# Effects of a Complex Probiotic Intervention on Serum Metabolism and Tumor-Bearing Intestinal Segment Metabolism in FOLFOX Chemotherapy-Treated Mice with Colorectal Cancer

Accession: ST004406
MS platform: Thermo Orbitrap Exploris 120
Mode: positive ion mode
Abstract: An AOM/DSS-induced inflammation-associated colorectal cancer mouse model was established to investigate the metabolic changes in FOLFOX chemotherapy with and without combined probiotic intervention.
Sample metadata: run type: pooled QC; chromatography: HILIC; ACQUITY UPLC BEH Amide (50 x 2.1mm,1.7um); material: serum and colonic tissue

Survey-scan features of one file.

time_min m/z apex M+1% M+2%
3.04 238.913 2.5e6 - -
3.04 960.691 2.3e6 41 -
3.04 920.755 1.9e6 - -
3.04 318.878 1.8e6 - -
3.04 866.690 1.6e6 - -
3.04 586.812 1.4e6 - -
3.04 922.755 1.4e6 - -
3.04 388.860 1.3e6 - -
3.04 512.874 1.2e6 - -
3.04 814.722 1.2e6 - -
3.04 334.872 1.2e6 - -
3.04 728.797 1.1e6 - -
3.04 140.936 1.1e6 - -
3.04 608.718 1.1e6 - -
3.04 474.803 1.1e6 - -
3.04 1060.656 1.1e6 - -
3.04 835.683 1.1e6 - -
3.04 670.739 1.1e6 - -
3.04 1062.641 9.5e5 - -
3.04 804.672 9.0e5 - -
3.04 220.901 8.6e5 - -
3.04 432.851 8.1e5 - -
3.04 884.673 7.6e5 - -
3.04 816.711 7.6e5 - -
3.04 836.675 7.4e5 - -
3.04 785.701 7.4e5 - -
3.04 834.688 7.1e5 - -
3.04 786.693 7.0e5 - -
3.04 736.713 6.9e5 - -
3.04 166.950 6.8e5 - -
3.04 706.695 6.7e5 - -
3.04 787.688 6.5e5 - -
3.04 885.662 6.1e5 - -
3.04 294.879 5.9e5 - -
3.04 194.905 5.9e5 - -
3.04 933.659 5.7e5 93 -
3.04 886.653 5.4e5 - -
3.04 1064.619 5.2e5 - -
3.04 390.858 5.0e5 - -
3.04 416.855 4.9e5 - -
3.04 335.868 4.6e5 - -
3.04 572.782 4.4e5 - -
3.04 490.833 4.4e5 - -
3.04 74.085 4.3e5 - -
3.04 722.728 4.0e5 - -
3.04 708.828 3.8e5 - -
3.04 935.643 3.8e5 - -
3.04 588.811 3.7e5 - -
3.04 904.638 3.6e5 - -
3.04 193.961 3.5e5 - -
3.04 514.871 3.5e5 - -
3.04 735.715 3.4e5 - -
3.04 710.791 3.2e5 - -
3.04 902.648 3.2e5 - -
3.04 614.811 3.1e5 - -
3.04 236.899 2.9e5 - -
3.04 334.864 2.6e5 - -
3.04 308.849 2.6e5 - -
3.05 630.781 2.4e6 16 45
3.05 668.737 2.0e6 - -
3.05 532.805 1.6e6 - -
3.05 526.772 9.3e5 - -
3.05 534.805 7.5e5 - -
3.05 378.842 6.7e5 - -
3.05 634.765 6.1e5 - -
3.05 808.639 5.7e5 - -
3.05 280.865 5.6e5 - -
3.05 610.719 4.5e5 - -
3.05 212.068 4.3e5 - -
3.05 1004.599 3.9e5 - -
3.05 688.719 3.6e5 - -
3.05 756.680 2.9e5 - -
3.05 534.825 2.5e5 - -
3.06 338.076 3.0e6 - -
3.06 472.785 3.0e6 8 45
3.06 428.795 2.5e6 - -
3.06 180.871 2.2e6 - -
3.06 274.852 1.8e6 - -
3.06 632.761 1.4e6 - -
3.06 374.809 1.2e6 - -
3.06 570.760 1.2e6 15 48
3.06 670.717 1.1e6 - -
3.06 770.678 1.0e6 - -
3.06 510.741 7.8e5 - -
3.06 182.888 6.9e5 - -
3.06 534.784 5.7e5 - -
3.06 276.850 5.4e5 - -
3.06 376.807 4.1e5 - -
3.06 730.740 4.0e5 - -
3.06 380.839 3.7e5 - -
3.06 512.740 3.6e5 - -
3.06 536.784 3.5e5 - -
3.06 574.742 3.4e5 - -
3.06 184.885 3.3e5 - -
3.06 476.782 2.7e5 - -
3.06 674.698 2.6e5 - -
3.06 178.863 2.5e5 - -
3.08 412.764 3.1e6 - -
3.08 86.909 2.2e6 - -
3.08 414.762 1.2e6 - -
3.08 474.764 1.2e6 - -
3.08 634.739 8.4e5 - -
3.08 476.763 6.6e5 - -
3.08 572.739 6.1e5 - -
3.08 672.697 5.6e5 - -
3.08 222.823 5.4e5 - -
3.08 246.156 4.7e5 - -
3.08 574.718 4.1e5 - -
3.08 334.814 3.3e5 - -
3.08 224.821 3.3e5 - -
3.08 512.719 2.9e5 - -
3.09 232.841 3.1e6 - -
3.09 103.095 1.2e6 - -
3.09 636.719 5.2e5 - -
3.09 674.675 4.9e5 - -
3.09 138.919 4.3e5 - -
3.09 536.763 3.6e5 - -
3.10 370.754 2.4e6 - -
3.10 414.743 1.6e6 - -
3.10 476.744 1.5e6 - -
3.10 376.788 1.3e6 - -
3.10 372.752 1.1e6 - -
3.10 276.831 9.6e5 - -
3.10 676.654 9.4e5 23 73
3.10 234.840 8.8e5 - -
3.10 129.113 7.9e5 - -
3.10 416.742 7.1e5 - -
3.10 478.742 7.0e5 - -
3.10 452.699 5.4e5 - -
3.10 378.786 4.6e5 - -
3.10 318.783 4.5e5 - -
3.10 338.831 3.3e5 - -
3.10 278.829 2.8e5 - -
3.10 642.698 2.7e5 - -
3.10 121.099 2.7e5 - -
3.10 277.826 2.5e5 - -
3.10 438.788 2.4e5 - -
3.11 162.112 2.1e6 - -
3.11 70.065 1.4e6 - -
3.11 76.076 1.2e6 - -
3.11 576.699 1.1e6 22 57
3.11 174.123 8.8e5 - -
3.11 514.699 7.7e5 - -
3.11 255.145 7.1e5 - -
3.11 161.092 5.4e5 - -
3.11 127.050 4.9e5 - -
3.11 776.610 4.2e5 45 84
3.11 516.698 3.9e5 - -
3.11 538.742 3.8e5 - -
3.11 454.697 3.1e5 - -
3.12 286.105 3.6e6 9 -
3.12 260.171 2.7e6 12 13
3.12 638.699 1.8e6 19 54
3.12 170.117 5.0e5 - -
3.12 838.613 4.8e5 18 59
3.12 333.793 4.7e5 - -
3.12 85.028 4.6e5 - -
3.12 876.570 4.4e5 40 77
3.12 415.738 4.4e5 - -
3.12 738.654 4.2e5 34 71
3.12 614.654 3.3e5 - -
3.12 232.154 3.2e5 - -
3.12 354.780 2.9e5 - -
3.12 227.031 2.9e5 - -
3.12 188.128 2.7e5 - -
3.12 622.726 2.6e5 - -
3.12 477.738 2.5e5 - -
3.13 306.048 5.2e5 - -
3.13 256.082 3.8e5 - -
3.14 218.138 3.7e6 10 -
3.14 114.031 2.0e6 - -
3.14 83.060 1.2e6 - -
3.15 77.079 1.3e6 - -
3.15 122.082 8.6e5 - -
3.15 161.198 3.5e5 - -
3.15 76.078 3.0e5 - -
3.17 167.244 2.7e6 - -
3.17 83.120 1.2e6 - -
3.17 170.254 5.3e5 - -
3.17 107.114 2.5e5 - -
3.18 298.813 8.2e5 - -
3.18 177.087 7.0e5 - -
3.18 130.086 4.5e5 - -
3.18 252.998 3.4e5 - -
3.19 146.081 8.2e5 - -
3.19 195.881 4.2e5 - -
3.19 260.124 2.5e5 - -
3.20 196.096 1.1e6 - -
3.20 131.118 1.1e6 6 -
3.20 302.218 6.4e5 - -
3.20 186.112 3.7e5 - -
3.20 276.064 3.1e5 - -
3.21 148.097 2.6e6 8 -
3.21 283.062 2.4e6 11 -
3.21 184.090 2.3e6 10 6
3.21 112.087 1.4e6 6 12
3.21 201.117 1.3e6 17 -
3.21 140.002 9.4e5 - -
3.21 228.080 6.1e5 - -
3.21 212.091 5.8e5 - -
3.21 332.031 4.3e5 - -
3.21 244.058 3.2e5 - -
3.21 157.097 3.0e5 - -
3.21 174.112 2.6e5 - -
3.21 277.049 2.5e5 - -
3.21 314.075 2.5e5 - -
3.21 100.075 2.4e5 - -
3.22 165.051 1.8e6 - -
3.22 207.097 1.7e6 - -
3.22 198.076 1.7e6 - -
3.22 70.065 1.5e6 8 -
3.22 75.055 9.4e5 - -
3.22 199.119 8.8e5 - -
3.22 181.028 8.0e5 8 -
3.22 127.123 5.1e5 - -
3.22 283.009 5.0e5 - -
3.22 294.181 4.9e5 - -
3.22 216.868 3.6e5 - -
3.22 99.091 3.4e5 - -
3.22 329.182 3.2e5 - -
3.22 144.102 2.6e5 - -
3.23 173.103 2.3e6 6 11
3.23 118.086 2.2e6 5 5
3.23 104.070 2.0e6 - -
3.23 188.175 1.9e6 - -
3.23 241.154 1.5e6 14 -
3.23 74.096 1.2e6 - -
3.23 205.118 6.3e5 - -
3.23 188.103 5.8e5 - -
3.23 225.207 4.0e5 - -
3.23 117.102 3.5e5 - -
3.23 516.314 3.2e5 - -
3.23 172.071 2.8e5 - -
3.23 142.035 2.5e5 - -
3.25 147.076 3.1e6 5 2
3.25 230.186 3.0e6 12 -
3.25 83.060 2.2e6 5 -
3.25 109.076 1.4e6 7 -
3.25 206.103 1.3e6 8 -
3.25 160.108 9.3e5 - -
3.25 245.160 8.2e5 - -
3.25 97.076 8.0e5 - -
3.25 216.123 7.7e5 - -
3.25 156.149 6.5e5 9 13
3.25 171.149 6.4e5 10 -
3.25 84.081 5.1e5 - -
3.25 127.097 4.7e5 - -
3.25 274.274 4.4e5 - -
3.25 222.988 4.2e5 - -
3.25 88.112 4.0e5 - -
3.25 162.899 3.8e5 - -
3.25 150.058 3.3e5 - -
3.25 260.944 2.8e5 - -
3.25 167.048 2.8e5 - -
3.25 234.133 2.7e5 - -
3.26 160.901 2.7e6 - -
3.26 145.108 9.1e5 - -
3.26 144.982 8.6e5 - -
3.26 320.163 5.5e5 - -
3.26 146.980 4.4e5 - -
3.26 124.024 3.6e5 - -
3.26 90.091 3.5e5 - -
3.26 152.070 3.5e5 - -
3.26 74.071 2.8e5 - -
3.26 88.076 2.6e5 - -
3.27 292.175 8.5e5 - -
3.27 215.139 6.4e5 - -
3.27 120.108 4.8e5 - -
3.27 129.066 4.6e5 - -
3.27 120.097 4.0e5 - -
3.27 229.154 3.6e5 - -
3.27 136.062 2.7e5 - -
3.28 317.193 1.6e6 - -
3.28 128.070 1.4e6 - -
3.28 72.081 1.4e6 - -
3.28 89.107 1.4e6 - -
3.28 258.145 1.2e6 - -
3.28 182.092 1.1e6 - -
3.28 213.123 1.0e6 11 -
3.28 314.171 5.4e5 - -
3.28 178.107 4.1e5 - -
3.28 310.176 3.6e5 - -
3.28 407.228 3.1e5 - -
3.28 182.081 2.5e5 - -
3.29 218.113 3.0e6 - -
3.29 153.991 1.6e6 - -
3.29 257.124 1.4e6 - -
3.29 177.087 9.1e5 - -
3.29 86.096 8.4e5 - -
3.29 78.956 8.3e5 - -
3.29 230.113 6.2e5 - -
3.29 357.224 5.6e5 - -
3.29 156.077 5.3e5 - -
3.29 269.160 5.0e5 - -
3.29 86.060 4.4e5 - -
3.29 258.110 4.1e5 - -
3.29 331.209 3.7e5 - -
3.29 262.176 3.7e5 - -
3.29 157.083 3.7e5 - -
3.29 231.145 3.5e5 - -
3.29 312.192 3.3e5 - -
3.29 203.150 3.0e5 - -
3.29 326.207 2.9e5 - -
3.29 147.113 2.8e5 - -
3.29 375.199 2.5e5 - -
3.30 269.039 1.8e6 - -
3.30 144.927 1.6e6 - -
3.30 203.139 1.1e6 - -
3.30 188.128 1.0e6 - -
3.32 345.947 2.8e6 - -
3.32 279.975 2.3e6 - -
3.32 361.978 1.8e6 - -
3.32 291.021 1.7e6 - -
3.32 385.940 1.2e6 - -
3.32 174.011 1.1e6 - -
3.32 239.983 6.6e5 - -
3.32 467.942 6.2e5 - -
3.32 122.071 5.0e5 - -
3.32 387.235 5.0e5 - -
3.32 144.048 4.8e5 - -
3.32 266.923 3.2e5 - -
3.33 216.022 3.2e6 - -
3.33 210.956 3.2e6 - -
3.33 321.986 3.1e6 - -
3.33 256.014 1.8e6 - -
3.33 380.027 1.7e6 - -
3.33 132.069 1.3e6 - -
3.33 202.969 1.0e6 - -
3.33 254.147 9.4e5 - -
3.33 509.949 6.3e5 - -
3.33 443.981 5.3e5 - -
3.33 242.962 4.8e5 - -
3.33 308.933 4.6e5 - -
3.33 128.958 4.5e5 - -
3.33 128.947 3.6e5 - -
3.33 272.956 2.9e5 - -
3.33 348.926 2.6e5 - -
3.34 562.930 3.5e6 - -
3.34 702.974 2.7e6 18 -
3.34 438.916 2.5e6 - -
3.34 540.948 2.4e6 13 -
3.34 644.933 2.3e6 13 -
3.34 622.951 2.1e6 11 -
3.34 516.987 2.0e6 - -
3.34 679.013 1.9e6 - -
3.34 458.945 1.8e6 - -
3.34 520.919 1.7e6 23 34
3.34 578.961 1.7e6 - -
3.34 177.037 1.7e6 - -
3.34 504.888 1.6e6 - -
3.34 390.994 1.4e6 - -
3.34 472.997 1.4e6 - -
3.34 462.030 1.3e6 - -
3.34 518.966 1.2e6 - -
3.34 624.930 1.2e6 - -
3.34 646.912 1.1e6 - -
3.34 254.982 1.1e6 - -
3.34 704.953 1.1e6 - -
3.34 146.019 9.5e5 - -
3.34 808.939 9.0e5 - -
3.34 786.955 7.7e5 - -
3.34 366.975 7.5e5 - -
3.34 520.945 7.5e5 - -
3.34 602.922 7.3e5 - -
3.34 668.894 7.3e5 - -
3.34 660.964 7.2e5 - -
3.34 482.906 7.2e5 - -
3.34 648.890 7.1e5 - -
3.34 626.910 7.0e5 - -
3.34 706.932 6.9e5 - -
3.34 270.978 6.3e5 - -
3.34 544.906 5.7e5 - -
3.34 730.893 5.5e5 - -
3.34 294.938 5.3e5 - -
3.34 588.871 4.7e5 - -
3.34 317.924 4.4e5 - -
3.34 448.978 4.2e5 - -
3.34 228.022 3.9e5 - -
3.34 750.897 3.9e5 - -
3.34 615.955 3.5e5 - -
3.34 90.976 3.4e5 - -
3.34 390.936 2.9e5 - -
3.34 271.973 2.8e5 - -
3.35 569.249 3.7e6 - -
3.35 158.030 3.6e6 - -
3.35 504.053 3.5e6 - -
3.35 404.001 3.1e6 - -
3.35 528.014 2.8e6 - -
3.35 387.969 2.4e6 - -
3.35 155.056 2.4e6 - -
3.35 551.975 2.0e6 - -
3.35 328.035 1.8e6 - -
3.35 610.017 1.7e6 - -
3.35 469.972 1.6e6 - -
3.35 376.942 1.6e6 - -
3.35 586.056 1.5e6 - -
3.35 529.993 1.3e6 - -
3.35 144.985 1.3e6 - -
3.35 726.936 1.3e6 - -
3.35 435.056 1.3e6 - -
